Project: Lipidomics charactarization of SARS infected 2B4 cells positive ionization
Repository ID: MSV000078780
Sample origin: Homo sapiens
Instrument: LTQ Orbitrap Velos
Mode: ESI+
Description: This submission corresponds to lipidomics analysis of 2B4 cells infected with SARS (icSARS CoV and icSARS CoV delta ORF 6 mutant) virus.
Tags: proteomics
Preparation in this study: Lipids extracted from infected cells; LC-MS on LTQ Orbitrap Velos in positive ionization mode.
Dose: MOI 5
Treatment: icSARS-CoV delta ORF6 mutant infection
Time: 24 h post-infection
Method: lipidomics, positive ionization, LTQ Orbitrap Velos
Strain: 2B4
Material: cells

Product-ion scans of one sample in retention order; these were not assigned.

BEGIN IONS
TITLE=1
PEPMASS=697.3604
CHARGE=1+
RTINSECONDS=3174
209.2082 1
305.2807 16
323.2939 100
339.9910 24
641.4725 8
678.7559 1
680.2667 84
END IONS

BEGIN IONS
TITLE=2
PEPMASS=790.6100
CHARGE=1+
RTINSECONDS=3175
184.0294 100
185.0071 23
186.0078 6
406.3041 2
605.6031 31
649.5521 13
731.5591 3
747.5663 4
790.6176 2
END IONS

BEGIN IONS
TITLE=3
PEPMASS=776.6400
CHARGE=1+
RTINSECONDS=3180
184.0267 100
185.0130 23
186.0236 7
385.2750 13
387.2629 2
390.2625 4
392.2902 35
591.6432 2
635.5894 1
652.6453 1
733.5412 5
758.5775 8
END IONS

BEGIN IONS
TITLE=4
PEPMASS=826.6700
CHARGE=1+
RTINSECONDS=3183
183.9928 46
184.9935 9
186.0498 3
341.2814 2
442.3437 2
505.2609 1
627.5630 100
641.5906 5
646.6136 6
664.7230 3
683.8041 1
684.6748 3
685.6318 20
686.6161 2
703.6982 2
725.6345 2
766.8882 5
767.5834 10
768.6282 3
771.4969 2
783.5663 20
784.5787 7
808.6799 29
809.5829 2
END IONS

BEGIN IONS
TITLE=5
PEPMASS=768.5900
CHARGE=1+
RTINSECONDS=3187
184.0168 20
341.2854 1
377.2870 2
378.2636 2
392.2935 6
406.3066 3
627.5522 100
628.2264 3
709.5396 13
725.5341 3
750.6111 2
END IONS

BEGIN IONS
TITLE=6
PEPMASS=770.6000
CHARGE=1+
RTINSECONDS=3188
184.0125 78
184.9891 3
378.2618 1
379.3515 1
392.2912 2
393.3435 2
394.3231 1
502.2922 1
504.4157 2
615.5873 1
627.6744 4
628.6302 5
629.5668 100
630.4075 1
710.6083 2
711.5459 17
727.4852 4
752.6974 2
753.6633 1
END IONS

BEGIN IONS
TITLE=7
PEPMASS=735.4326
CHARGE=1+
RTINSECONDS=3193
184.0103 50
185.0268 5
291.2675 1
305.3705 1
321.9766 22
361.3655 32
378.4290 2
379.3565 100
589.6772 1
611.5349 1
718.3037 48
END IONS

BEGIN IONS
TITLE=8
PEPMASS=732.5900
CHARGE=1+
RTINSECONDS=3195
183.9988 56
295.2844 1
339.2715 14
340.2701 24
341.2607 14
364.2455 5
365.2640 7
366.2346 4
367.3026 1
368.3282 2
369.2871 1
392.3014 61
393.2912 100
394.2792 65
591.5885 26
714.5944 32
END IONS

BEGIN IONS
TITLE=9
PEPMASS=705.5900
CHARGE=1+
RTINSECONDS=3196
184.0605 100
185.0179 5
186.1182 1
313.2714 3
314.3469 3
364.2537 2
365.2734 2
392.3077 13
393.3041 16
564.6737 3
649.5404 2
687.6137 13
END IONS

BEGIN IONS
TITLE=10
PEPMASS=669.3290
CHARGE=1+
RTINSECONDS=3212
269.1287 2
277.3094 8
283.3109 3
295.2273 73
311.2706 4
339.9606 24
341.3404 2
366.2128 1
383.4009 10
544.5127 3
545.5211 4
588.4327 2
612.5423 6
613.4852 19
633.5688 1
638.4649 1
650.7030 8
652.1705 100
652.8659 2
END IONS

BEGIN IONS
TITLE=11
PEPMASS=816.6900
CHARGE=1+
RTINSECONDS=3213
184.0302 100
184.9974 22
186.0130 12
187.0161 1
631.6924 5
757.5701 6
773.5495 1
797.7503 9
798.7275 15
799.5062 1
816.6792 1
END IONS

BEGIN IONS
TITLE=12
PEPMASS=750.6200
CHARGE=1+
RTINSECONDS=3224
184.0176 100
185.0133 30
186.0247 11
359.2385 3
361.2613 7
364.2597 43
365.2502 3
387.2808 17
390.2603 30
391.2117 1
392.2822 12
609.6599 6
707.6650 2
732.5527 13
END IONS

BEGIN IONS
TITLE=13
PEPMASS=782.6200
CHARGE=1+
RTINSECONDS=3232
184.0725 12
264.2762 4
356.3593 2
361.2886 3
362.3019 4
363.2930 3
390.3064 7
392.3314 2
393.3653 4
394.3577 1
420.3685 14
421.3624 22
422.3566 12
446.3839 5
590.6655 6
599.5875 3
602.6410 100
603.3752 3
604.6541 11
620.6403 42
621.3431 1
627.5768 1
641.6423 16
723.5549 16
763.6689 2
764.6575 9
END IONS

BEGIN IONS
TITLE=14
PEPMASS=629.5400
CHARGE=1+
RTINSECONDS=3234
173.0679 2
187.0768 2
201.1038 7
203.1041 3
213.1142 2
215.1042 8
229.1349 4
264.2341 4
267.2162 2
269.2422 2
271.2282 4
285.2132 3
287.2004 2
295.2034 18
297.2297 3
313.2121 53
315.2347 2
331.2417 4
341.2820 32
342.2773 19
343.2753 9
345.2622 7
369.2720 6
371.3416 2
387.2677 72
389.2912 85
390.1431 2
405.2620 3
519.4700 2
533.4604 3
537.6109 5
555.4489 2
573.4785 2
610.6554 2
611.5680 100
612.5687 6
END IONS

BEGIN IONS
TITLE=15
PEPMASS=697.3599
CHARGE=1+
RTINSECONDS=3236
305.2923 19
323.2866 100
340.0021 24
529.3853 1
641.5656 6
678.7274 3
679.6714 14
680.3306 78
END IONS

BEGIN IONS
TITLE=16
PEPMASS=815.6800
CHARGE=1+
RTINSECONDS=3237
184.0020 100
185.0179 22
186.0528 8
629.7397 1
630.5637 8
756.5818 1
757.5549 1
796.7330 3
797.6955 28
END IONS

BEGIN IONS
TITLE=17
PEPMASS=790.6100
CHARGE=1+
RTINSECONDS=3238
184.0284 39
185.0174 10
186.0087 4
406.3821 1
605.5830 100
649.5411 11
731.5213 2
747.5875 2
END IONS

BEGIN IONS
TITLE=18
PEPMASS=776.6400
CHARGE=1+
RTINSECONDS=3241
184.0003 100
184.9957 27
186.0051 9
385.2365 10
387.3042 2
390.2471 5
392.2605 28
511.4729 1
591.5848 3
635.5166 2
652.6175 12
733.5438 2
758.5980 5
END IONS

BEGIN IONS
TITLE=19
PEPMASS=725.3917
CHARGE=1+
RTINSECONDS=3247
237.2187 1
263.2049 1
266.2297 2
269.2805 1
333.3024 24
339.9393 18
351.3107 100
361.2361 24
362.2356 27
364.2278 98
365.2304 79
366.2685 2
584.5479 2
600.6847 3
601.5811 3
627.6404 4
666.4888 24
669.4965 8
681.5238 4
682.4968 5
706.5302 4
707.6842 47
708.3876 47
END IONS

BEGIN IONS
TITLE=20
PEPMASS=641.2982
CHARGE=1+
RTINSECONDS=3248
249.1889 3
267.2156 52
283.2736 1
311.2332 1
335.4150 2
339.9534 14
341.2917 1
355.3881 4
584.4783 3
585.5311 8
604.4875 1
605.7792 1
622.6542 26
624.1151 100
624.9399 3
END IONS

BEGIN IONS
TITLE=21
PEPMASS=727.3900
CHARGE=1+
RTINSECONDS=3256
237.2073 2
251.2141 2
333.3336 24
334.3604 9
335.3337 12
340.0094 15
341.0001 7
342.0208 15
351.3380 92
352.3253 41
353.3425 60
363.3168 3
364.2643 9
365.2800 7
366.3475 1
391.1118 2
440.4626 1
586.6456 4
629.6290 2
667.5708 2
668.5847 10
671.5229 1
684.5164 2
708.4319 2
709.6730 22
710.3775 100
END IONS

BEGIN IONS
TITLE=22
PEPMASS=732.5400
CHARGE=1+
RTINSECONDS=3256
184.0261 74
184.8067 2
339.2686 3
340.2686 4
341.2741 3
364.2680 1
365.2287 2
392.2867 11
393.2736 18
394.2697 12
591.5984 100
714.6008 7
END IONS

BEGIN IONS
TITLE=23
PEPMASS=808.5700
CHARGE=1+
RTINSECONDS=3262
183.9708 22
262.2508 3
384.3539 2
387.2550 1
388.2412 3
389.2444 1
390.2361 2
419.3141 1
420.2859 5
421.2936 7
422.2896 4
446.3088 3
447.3866 1
616.6030 6
625.5448 2
628.5918 100
629.2814 4
630.6378 10
646.6168 43
667.5797 52
748.7272 1
749.5176 14
790.6122 4
END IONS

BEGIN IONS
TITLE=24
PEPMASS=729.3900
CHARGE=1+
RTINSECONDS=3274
184.0171 4
333.3403 6
334.3155 14
335.3119 22
336.4119 3
337.3038 9
338.2000 5
339.2319 8
340.1783 8
340.9650 2
341.9508 14
342.9899 9
343.9479 3
351.3442 25
352.3285 48
353.3345 89
354.3519 12
355.3112 8
364.3020 3
365.3243 3
366.3196 1
390.2513 37
391.2261 30
392.2799 26
393.2520 22
588.5602 2
605.6293 3
631.5352 4
669.4612 26
670.5051 12
673.5424 1
685.4995 7
686.4744 4
710.5989 9
711.6788 38
712.3776 100
END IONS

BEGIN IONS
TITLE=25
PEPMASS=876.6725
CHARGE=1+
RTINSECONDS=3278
184.0017 100
575.5162 1
577.4586 13
592.5452 4
603.5491 7
690.9210 1
691.6951 9
693.6295 2
734.7335 3
735.6678 75
740.7098 1
744.9092 6
745.6071 22
758.4813 1
759.6067 9
775.6283 2
817.6458 2
858.6009 4
859.6472 5
END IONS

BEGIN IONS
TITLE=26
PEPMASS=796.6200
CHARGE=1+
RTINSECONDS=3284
184.0248 100
184.9534 5
390.3247 2
407.3443 1
459.2495 2
510.3972 1
523.5969 2
528.4548 2
591.6411 2
611.6351 1
613.6075 3
615.7080 1
616.6674 3
634.7142 1
641.6224 2
654.7750 1
655.6198 94
656.5370 2
736.6656 6
737.5826 94
738.6050 5
753.5719 13
754.6483 1
778.5026 2
779.4807 4
END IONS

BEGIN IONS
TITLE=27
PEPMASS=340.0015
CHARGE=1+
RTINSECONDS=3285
81.0986 15
93.0702 5
95.0908 23
104.0175 10
109.0896 20
111.1047 10
121.1592 23
123.1476 11
125.0533 8
135.0536 27
136.1040 5
149.0881 23
150.1393 5
151.1588 8
153.1521 6
163.1966 13
165.1542 8
167.1178 5
177.1552 12
191.2089 6
195.2185 5
218.9581 16
247.2122 52
248.1478 14
263.0889 21
265.2351 100
266.2383 26
269.2908 7
276.0264 80
283.2201 11
284.2083 8
304.2977 46
305.3759 6
321.3185 15
322.2861 92
323.3713 16
END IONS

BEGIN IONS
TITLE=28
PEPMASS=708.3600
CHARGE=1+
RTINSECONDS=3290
182.1745 1
183.9936 100
184.9725 31
186.0026 20
186.9102 1
221.1468 1
243.2573 1
266.2982 2
322.0707 1
341.0181 1
350.2013 1
351.3168 4
352.3487 2
388.2292 1
398.4547 3
422.4128 1
476.3912 1
566.7692 4
567.6694 37
581.6035 1
582.4323 2
584.5025 3
603.4256 2
610.5500 2
652.4785 3
663.5785 2
664.5269 1
673.1904 2
690.4787 11
691.4793 7
END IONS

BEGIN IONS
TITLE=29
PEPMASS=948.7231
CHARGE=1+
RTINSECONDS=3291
311.1953 1
360.1936 1
606.6741 9
624.6399 100
625.5086 1
629.7048 2
674.4141 1
689.5209 1
786.6149 12
810.5689 1
812.7267 11
816.8478 2
817.7975 5
850.6073 1
861.6851 1
889.6576 1
912.6309 1
930.8079 3
931.4670 3
END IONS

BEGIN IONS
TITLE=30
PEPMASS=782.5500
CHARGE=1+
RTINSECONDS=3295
184.0005 56
294.2698 1
361.2693 1
362.2436 2
363.2708 8
364.2514 4
389.2891 2
390.2710 6
391.3132 27
392.2652 68
393.2551 9
394.2753 4
419.3386 2
420.2982 37
421.3030 9
422.2825 5
446.3292 3
496.4713 1
526.3298 1
577.5940 1
590.6409 1
599.5233 16
602.5818 19
604.6974 2
620.5779 8
627.5503 4
640.7335 1
641.5880 75
642.2169 2
722.5674 3
723.4952 100
724.4584 2
764.6008 19
765.5938 1
END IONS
